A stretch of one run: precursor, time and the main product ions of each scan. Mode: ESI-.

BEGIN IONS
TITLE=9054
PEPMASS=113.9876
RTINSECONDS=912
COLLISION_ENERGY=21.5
68.9943 100
69.9976 94
97.9299 35
113.9876 18
59.0487 5
70.0282 3
END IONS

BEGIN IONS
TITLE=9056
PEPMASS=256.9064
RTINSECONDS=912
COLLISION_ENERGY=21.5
198.8638 100
210.9493 5
162.8879 4
END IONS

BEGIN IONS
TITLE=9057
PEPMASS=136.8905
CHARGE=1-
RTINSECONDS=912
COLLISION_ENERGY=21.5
136.8906 100
93.0332 17
112.8427 2
84.9940 2
105.0023 2
END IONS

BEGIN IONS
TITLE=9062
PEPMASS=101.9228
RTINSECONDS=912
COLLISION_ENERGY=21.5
99.9244 100
101.9227 80
70.9946 16
END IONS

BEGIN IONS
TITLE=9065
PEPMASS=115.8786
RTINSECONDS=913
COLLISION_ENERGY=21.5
99.9244 100
115.8819 5
END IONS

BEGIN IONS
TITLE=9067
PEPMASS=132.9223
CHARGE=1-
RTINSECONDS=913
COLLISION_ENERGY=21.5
115.9194 100
132.9222 18
100.9322 8
116.9196 4
END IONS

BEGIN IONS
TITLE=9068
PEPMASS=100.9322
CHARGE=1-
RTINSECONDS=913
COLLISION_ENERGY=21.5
100.9322 100
99.9244 26
100.9247 23
100.8979 1
END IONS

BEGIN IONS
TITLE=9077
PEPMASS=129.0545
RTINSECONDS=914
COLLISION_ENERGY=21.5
85.0280 100
99.9244 74
129.0546 45
101.0230 20
59.0126 18
END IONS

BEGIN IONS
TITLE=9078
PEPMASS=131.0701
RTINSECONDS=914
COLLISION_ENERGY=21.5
113.9250 100
87.0436 40
131.0702 35
99.9244 34
85.0644 25
113.0233 8
98.9379 7
END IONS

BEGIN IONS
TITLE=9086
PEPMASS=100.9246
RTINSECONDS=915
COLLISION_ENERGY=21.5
100.9322 100
99.9244 34
100.9247 30
101.0232 1
100.9651 1
100.9024 1
END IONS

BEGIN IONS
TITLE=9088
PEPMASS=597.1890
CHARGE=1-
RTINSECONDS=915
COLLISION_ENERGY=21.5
158.9745 100
115.9194 47
112.9843 19
100.9323 18
60.9781 3
END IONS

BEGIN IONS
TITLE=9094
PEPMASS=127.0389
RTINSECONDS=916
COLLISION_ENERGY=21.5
70.0444 100
83.0489 35
127.0391 26
END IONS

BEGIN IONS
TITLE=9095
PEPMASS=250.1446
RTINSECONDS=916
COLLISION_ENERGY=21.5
250.1449 100
103.9186 5
134.9859 3
71.0606 3
63.0922 3
END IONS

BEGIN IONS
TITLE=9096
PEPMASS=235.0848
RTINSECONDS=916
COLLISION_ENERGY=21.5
145.0157 100
146.9588 34
106.9273 31
173.0113 31
90.9320 30
128.9842 29
103.9186 28
89.9244 22
178.0406 22
64.0899 19
91.0543 18
END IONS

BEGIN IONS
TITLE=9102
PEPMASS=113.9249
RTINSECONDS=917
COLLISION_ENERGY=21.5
113.9249 100
68.9943 69
69.9976 58
97.9300 13
END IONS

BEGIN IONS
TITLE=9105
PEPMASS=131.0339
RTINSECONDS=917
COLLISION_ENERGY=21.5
113.9250 100
87.0436 66
131.0334 40
99.9244 30
85.0644 22
113.0230 9
83.9986 7
65.9135 6
END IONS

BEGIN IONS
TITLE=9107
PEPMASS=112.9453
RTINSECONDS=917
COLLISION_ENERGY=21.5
68.9943 100
END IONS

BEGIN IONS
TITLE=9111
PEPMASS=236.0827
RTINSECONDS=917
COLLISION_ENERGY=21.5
178.0403 100
176.0246 77
174.0087 36
236.0836 25
103.9191 23
91.9302 22
219.1357 16
135.9930 9
210.7775 9
END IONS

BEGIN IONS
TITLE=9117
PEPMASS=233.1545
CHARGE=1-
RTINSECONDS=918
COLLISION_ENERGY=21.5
233.1540 100
159.0651 2
188.9419 2
83.0488 2
201.9415 1
END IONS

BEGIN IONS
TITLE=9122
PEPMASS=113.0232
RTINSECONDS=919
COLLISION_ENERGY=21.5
68.9943 100
END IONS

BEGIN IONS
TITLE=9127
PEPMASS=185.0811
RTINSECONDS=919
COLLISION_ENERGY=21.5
141.0909 100
185.0813 62
156.8937 59
140.8988 38
125.0959 24
123.0800 12
138.8895 6
END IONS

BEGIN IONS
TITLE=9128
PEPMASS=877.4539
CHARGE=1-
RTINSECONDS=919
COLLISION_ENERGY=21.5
569.2170 100
785.4434 79
579.1989 49
525.2273 41
541.2207 15
535.2130 14
877.4519 14
523.2137 13
555.2026 11
270.9660 11
219.2237 9
467.3002 7
223.0282 6
214.0487 6
568.2236 6
391.2814 6
75.0174 6
551.0036 5
269.2494 5
END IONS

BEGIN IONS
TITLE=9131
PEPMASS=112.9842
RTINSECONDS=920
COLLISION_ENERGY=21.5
68.9943 100
112.9842 10
END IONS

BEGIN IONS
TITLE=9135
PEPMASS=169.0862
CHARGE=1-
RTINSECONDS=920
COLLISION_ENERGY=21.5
125.0959 100
169.0862 43
71.0486 14
125.0591 8
97.0644 7
95.0486 3
55.0175 3
END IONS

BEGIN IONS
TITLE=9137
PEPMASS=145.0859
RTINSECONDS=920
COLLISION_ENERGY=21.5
115.9194 100
100.9322 38
116.9194 11
101.0593 8
83.0487 8
145.0857 5
99.9243 5
99.0800 5
101.9323 4
116.9274 3
END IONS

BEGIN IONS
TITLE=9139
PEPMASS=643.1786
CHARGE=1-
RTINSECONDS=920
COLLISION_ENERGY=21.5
69.0074 100
158.9745 83
115.9193 33
100.9321 17
405.4370 4
154.8418 4
347.9445 4
147.1393 4
105.0034 4
END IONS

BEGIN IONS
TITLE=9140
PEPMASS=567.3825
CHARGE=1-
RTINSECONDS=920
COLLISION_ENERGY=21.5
567.3822 100
521.3409 11
63.0440 6
225.0679 3
429.9625 2
94.1280 2
349.4025 1
374.2457 1
428.4565 1
492.3254 1
149.9836 1
END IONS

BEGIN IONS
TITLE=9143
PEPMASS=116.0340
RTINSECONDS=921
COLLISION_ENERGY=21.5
99.9243 100
70.9113 6
100.9245 5
70.9155 4
END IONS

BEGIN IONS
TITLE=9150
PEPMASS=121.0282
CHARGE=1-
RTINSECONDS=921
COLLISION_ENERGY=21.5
121.0282 100
94.0284 7
97.2650 6
113.6816 2
END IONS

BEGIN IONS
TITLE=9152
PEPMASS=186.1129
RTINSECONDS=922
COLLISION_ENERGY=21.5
186.1129 100
125.0959 65
158.8923 8
142.8972 4
142.1223 2
169.0856 2
142.0945 2
END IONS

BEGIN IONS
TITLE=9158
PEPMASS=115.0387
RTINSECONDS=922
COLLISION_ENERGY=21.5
99.9244 100
68.9943 32
97.9300 10
115.0392 3
END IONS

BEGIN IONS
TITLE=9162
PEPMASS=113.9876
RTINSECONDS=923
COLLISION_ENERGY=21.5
68.9943 100
69.9976 98
113.9876 21
97.9299 11
104.9354 3
END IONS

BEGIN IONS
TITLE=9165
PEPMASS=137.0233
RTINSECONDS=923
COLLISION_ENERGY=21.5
93.0331 100
137.0230 72
108.0200 17
71.0829 14
101.8680 12
END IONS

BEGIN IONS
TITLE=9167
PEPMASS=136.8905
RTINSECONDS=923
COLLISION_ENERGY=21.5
136.8906 100
93.0331 38
END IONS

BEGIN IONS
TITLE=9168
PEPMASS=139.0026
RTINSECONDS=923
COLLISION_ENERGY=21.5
111.0076 100
139.0026 80
121.8913 31
80.0267 24
END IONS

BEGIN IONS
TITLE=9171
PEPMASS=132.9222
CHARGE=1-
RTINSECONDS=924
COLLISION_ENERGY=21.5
115.9194 100
132.9222 17
100.9321 6
116.9196 5
END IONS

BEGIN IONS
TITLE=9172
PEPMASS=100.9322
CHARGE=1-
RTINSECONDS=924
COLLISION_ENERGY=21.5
100.9322 100
99.9244 36
100.9246 34
101.0228 2
100.9660 1
100.9023 1
END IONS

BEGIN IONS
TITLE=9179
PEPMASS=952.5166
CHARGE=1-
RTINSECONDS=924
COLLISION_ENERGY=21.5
952.5157 100
556.1937 10
906.5126 8
555.1860 5
627.2038 3
937.4363 3
257.1184 3
549.3979 3
86.0296 2
121.1397 2
END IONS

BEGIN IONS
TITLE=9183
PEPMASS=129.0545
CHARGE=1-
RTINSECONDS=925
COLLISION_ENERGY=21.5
85.0280 100
129.0541 42
99.9243 29
84.9369 20
101.0233 19
END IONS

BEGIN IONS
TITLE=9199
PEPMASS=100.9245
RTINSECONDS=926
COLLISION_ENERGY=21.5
100.9322 100
99.9244 32
100.9246 30
101.0228 1
100.8976 1
100.9645 1
END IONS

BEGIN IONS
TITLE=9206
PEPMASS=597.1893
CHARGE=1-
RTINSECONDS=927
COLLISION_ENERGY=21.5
158.9745 100
115.9195 43
71.0618 21
100.9319 17
112.9838 11
168.9173 5
432.3614 4
END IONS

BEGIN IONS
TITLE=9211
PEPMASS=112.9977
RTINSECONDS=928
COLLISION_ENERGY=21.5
68.9942 100
END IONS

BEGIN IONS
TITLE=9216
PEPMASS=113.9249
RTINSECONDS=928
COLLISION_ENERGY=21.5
113.9249 100
68.9943 73
69.9976 65
97.9299 12
END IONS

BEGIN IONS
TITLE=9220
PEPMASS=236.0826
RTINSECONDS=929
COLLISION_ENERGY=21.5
178.0402 100
176.0242 80
103.9186 31
91.9301 27
236.0829 26
174.0091 20
203.9401 16
190.9272 14
107.9246 11
63.0900 11
145.9297 10
END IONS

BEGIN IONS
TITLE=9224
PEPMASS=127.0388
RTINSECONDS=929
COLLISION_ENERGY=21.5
70.9070 100
83.0488 83
70.9105 30
127.0385 23
121.9468 19
72.9295 18
END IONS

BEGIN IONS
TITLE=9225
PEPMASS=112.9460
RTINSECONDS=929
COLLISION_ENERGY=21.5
68.9943 100
END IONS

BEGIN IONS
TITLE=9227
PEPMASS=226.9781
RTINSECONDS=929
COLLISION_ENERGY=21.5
112.9842 100
68.9941 7
198.9490 6
183.1016 5
188.8218 5
213.0592 5
221.0802 5
END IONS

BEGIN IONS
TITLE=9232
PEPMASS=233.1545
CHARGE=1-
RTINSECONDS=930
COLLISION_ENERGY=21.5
233.1542 100
188.9411 2
159.0652 2
201.9401 1
83.0485 1
97.0643 1
END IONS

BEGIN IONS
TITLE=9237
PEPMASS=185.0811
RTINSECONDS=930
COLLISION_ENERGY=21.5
141.0910 100
156.8937 79
185.0810 78
140.8989 46
125.0958 21
123.0801 9
141.9042 8
59.0122 8
167.0706 7
97.0641 6
172.8445 6
65.0557 5
END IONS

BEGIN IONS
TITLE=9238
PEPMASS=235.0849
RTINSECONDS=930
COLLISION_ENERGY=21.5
145.0161 100
146.9585 83
90.9321 50
103.9191 35
106.9268 32
128.9835 25
202.9402 23
118.9653 20
89.9244 18
END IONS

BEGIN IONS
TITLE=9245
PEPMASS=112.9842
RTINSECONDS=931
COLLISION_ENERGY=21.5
68.9942 100
112.9843 9
END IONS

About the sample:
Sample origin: Solanum lycopersicum
Instrument: Thermo Q Exactive Plus Orbitrap
This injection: method: C30 reversed phase, negative mode; strain: Moneymaker; material: roots; treatment: hypoxia (48 h waterlogging); extract: isopropanol/chloroform/methanol lipid extraction; chromatography: Reversed phase; Thermo Accucore C30 (150 x 2.1mm,2.6um)
Project: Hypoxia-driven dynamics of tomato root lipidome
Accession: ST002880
